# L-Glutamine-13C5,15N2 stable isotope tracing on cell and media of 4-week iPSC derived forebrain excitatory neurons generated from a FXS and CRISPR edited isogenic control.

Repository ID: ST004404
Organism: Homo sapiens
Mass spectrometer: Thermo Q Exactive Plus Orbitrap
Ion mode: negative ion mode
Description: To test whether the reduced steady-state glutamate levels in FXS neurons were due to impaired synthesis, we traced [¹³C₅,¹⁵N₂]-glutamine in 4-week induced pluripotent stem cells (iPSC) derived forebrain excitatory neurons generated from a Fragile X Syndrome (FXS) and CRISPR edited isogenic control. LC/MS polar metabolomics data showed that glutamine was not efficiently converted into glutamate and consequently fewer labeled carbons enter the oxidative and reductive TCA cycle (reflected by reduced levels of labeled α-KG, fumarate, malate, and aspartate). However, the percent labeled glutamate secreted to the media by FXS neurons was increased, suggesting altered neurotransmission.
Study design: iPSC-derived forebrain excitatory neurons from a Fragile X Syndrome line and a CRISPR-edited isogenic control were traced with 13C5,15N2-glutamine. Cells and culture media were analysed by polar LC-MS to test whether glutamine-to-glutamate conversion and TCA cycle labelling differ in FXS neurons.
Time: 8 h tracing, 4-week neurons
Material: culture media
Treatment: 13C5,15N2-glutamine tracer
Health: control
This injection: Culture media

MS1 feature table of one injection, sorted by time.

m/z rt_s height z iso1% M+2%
123.019 558 1.8e5 - - -
89.013 558 1.8e5 - - -
139.050 558 1.8e5 - - -
205.073 558 1.8e5 - - -
196.062 558 1.8e5 - - -
119.060 558 1.7e5 - - -
174.078 558 1.7e5 - - -
212.094 558 1.7e5 - - -
164.082 558 1.7e5 - - -
203.093 558 1.7e5 - - -
199.062 558 1.6e5 - - -
160.062 558 1.6e5 - - -
169.051 558 1.5e5 - - -
211.073 558 1.5e5 - - -
159.030 558 1.5e5 - - -
165.077 558 1.5e5 - - -
243.100 558 1.5e5 - - -
158.035 558 1.5e5 - - -
162.078 558 1.4e5 - - -
98.035 558 1.4e5 - - -
230.105 558 1.4e5 - - -
176.082 558 1.4e5 - - -
142.040 558 1.4e5 - - -
200.057 558 1.4e5 - - -
241.084 558 1.4e5 - - -
229.084 558 1.4e5 - - -
185.046 558 1.4e5 - - -
191.093 558 1.3e5 - - -
204.089 558 1.3e5 - - -
237.089 558 1.3e5 - - -
158.071 558 1.3e5 - - -
255.100 558 1.3e5 - - -
100.003 558 1.2e5 - - -
239.105 558 1.2e5 - - -
176.057 558 1.2e5 - - -
176.046 558 1.2e5 - - -
226.073 558 1.1e5 - - -
232.084 558 1.1e5 - - -
223.073 558 1.1e5 - - -
115.029 558 1.1e5 - - -
213.078 558 1.0e5 - - -
117.045 558 1.0e5 - - -
224.094 558 1.0e5 - - -
137.046 558 9.8e4 - - -
240.089 558 9.6e4 - - -
104.024 558 9.4e4 - - -
242.105 558 9.4e4 - - -
188.093 558 9.4e4 - - -
244.084 558 9.4e4 - - -
192.077 558 9.2e4 - - -
207.088 558 8.8e4 - - -
257.116 558 8.7e4 - - -
187.097 558 8.6e4 - - -
269.116 558 8.5e4 - - -
252.100 558 7.8e4 - - -
141.066 558 7.8e4 - - -
170.046 558 7.8e4 - - -
230.068 558 7.7e4 - - -
215.093 558 7.2e4 - - -
76.003 558 7.2e4 - - -
335.966 558 7.1e4 - - -
246.100 558 7.1e4 - - -
227.068 558 7.1e4 - - -
96.959 559 2.1e5 - - -
297.153 559 1.0e5 - - -
219.978 559 8.5e4 - - -
423.162 561 1.2e5 - - -
433.943 561 9.3e4 - - -
266.088 561 7.4e4 - - -
96.965 562 3.3e5 - - -
228.089 562 1.6e5 - - -
96.974 562 1.5e5 - - -
103.002 562 1.2e5 - - -
282.111 562 7.3e4 - - -
531.920 562 9.2e4 - - -
178.939 564 1.9e5 - - -
212.003 564 1.5e5 - - -
78.961 564 1.3e5 - - -
457.889 564 1.3e5 - - -
117.009 565 4.8e5 - - -
136.050 565 3.9e5 - - -
488.878 565 2.2e5 - - -
80.962 565 1.8e5 - - -
118.950 565 1.2e5 - - -
185.118 565 8.0e4 - - -
390.901 566 4.9e5 - - -
357.000 566 3.4e5 - - -
610.800 566 1.7e5 - - -
316.869 566 1.4e5 - - -
213.186 566 1.1e5 - - -
510.861 566 8.1e4 - - -
241.012 566 7.1e4 - - -
436.828 567 1.9e5 - - -
298.859 567 7.8e4 - - -
105.018 568 1.7e5 - - -
133.009 568 1.7e5 - - -
265.148 568 1.5e5 - - -
90.026 568 1.5e5 - - -
96.999 568 1.5e5 - - -
398.886 568 1.3e5 - - -
136.948 568 1.1e5 - - -
139.031 568 9.9e4 - - -
261.109 568 7.5e4 - - -
211.004 569 7.1e5 - - -
238.977 569 1.9e5 - - -
118.013 571 3.9e5 - - -
92.033 571 1.5e5 - - -
78.960 571 1.5e5 - - -
96.977 571 1.3e5 - - -
148.006 571 1.2e5 - - -
152.995 571 8.1e4 - - -
72.016 571 7.1e4 - - -
275.022 571 8.5e4 - - -
225.985 572 2.2e5 - - -
138.952 572 1.6e5 - - -
96.937 572 1.0e5 - - -
207.044 572 8.8e4 - - -
412.883 572 3.3e5 - - -
71.012 574 2.7e5 - - -
72.992 574 1.5e5 - - -
117.054 574 7.9e4 - - -
221.060 574 3.2e5 - - -
158.046 575 2.1e5 - - -
228.089 575 1.9e5 - - -
225.089 575 1.8e5 - - -
317.058 575 1.8e5 - - -
243.100 575 1.3e5 - - -
230.104 575 1.2e5 - - -
169.051 575 1.2e5 - - -
176.082 575 1.1e5 - - -
199.073 575 1.0e5 - - -
224.094 575 1.0e5 - - -
230.068 575 8.0e4 - - -
412.870 575 1.4e5 - - -
347.023 577 1.2e5 - - -
212.075 577 1.2e5 - - -
534.805 577 1.1e5 - - -
325.185 578 2.4e5 1 27 -
409.146 578 1.1e5 - - -
339.200 578 1.0e5 - - -
387.118 578 7.8e4 - - -
445.054 579 2.6e5 - - -
446.050 579 8.1e4 - - -
289.033 581 7.7e5 1 8 1
81.044 581 7.4e5 - - -
82.040 581 6.3e5 - - -
216.928 581 6.1e5 - - -
125.035 581 5.0e5 - - -
138.066 581 4.8e5 - - -
80.964 581 4.4e5 - - -
111.055 581 4.2e5 - - -
236.903 581 3.1e5 - - -
114.018 581 2.8e5 - - -
113.034 581 2.5e5 - - -
193.072 581 2.4e5 - - -
165.077 581 2.3e5 - - -
203.093 581 2.0e5 - - -
162.078 581 1.9e5 - - -
98.035 581 1.7e5 - - -
387.010 581 1.7e5 - - -
115.014 581 1.6e5 - - -
153.030 581 1.1e5 - - -
126.019 581 9.9e4 - - -
251.105 581 9.4e4 - - -
125.071 581 8.2e4 - - -
140.034 581 7.3e4 - - -
281.116 581 7.1e4 - - -
252.100 581 9.9e4 - - -
108.019 582 7.7e5 - - -
162.066 582 7.5e5 - - -
189.078 582 7.4e5 - - -
187.062 582 7.0e5 - - -
144.056 582 6.6e5 - - -
95.024 582 6.5e5 - - -
172.062 582 6.4e5 - - -
146.035 582 6.3e5 - - -
149.046 582 6.3e5 - - -
110.035 582 6.0e5 - - -
160.051 582 5.8e5 - - -
173.046 582 5.7e5 - - -
202.073 582 5.7e5 - - -
177.077 582 5.3e5 - - -
137.035 582 5.2e5 - - -
214.073 582 5.1e5 - - -
198.078 582 5.0e5 - - -
116.024 582 4.9e5 - - -
173.082 582 4.8e5 - - -
119.024 582 4.6e5 - - -
146.071 582 4.6e5 - - -
184.062 582 4.3e5 - - -
216.089 582 4.3e5 - - -
111.019 582 4.3e5 - - -
97.039 582 4.2e5 - - -
164.046 582 4.2e5 - - -
152.046 582 3.9e5 - - -
190.073 582 3.8e5 - - -
201.078 582 3.8e5 - - -
147.030 582 3.7e5 - - -
210.078 582 3.7e5 - - -
120.019 582 3.7e5 - - -
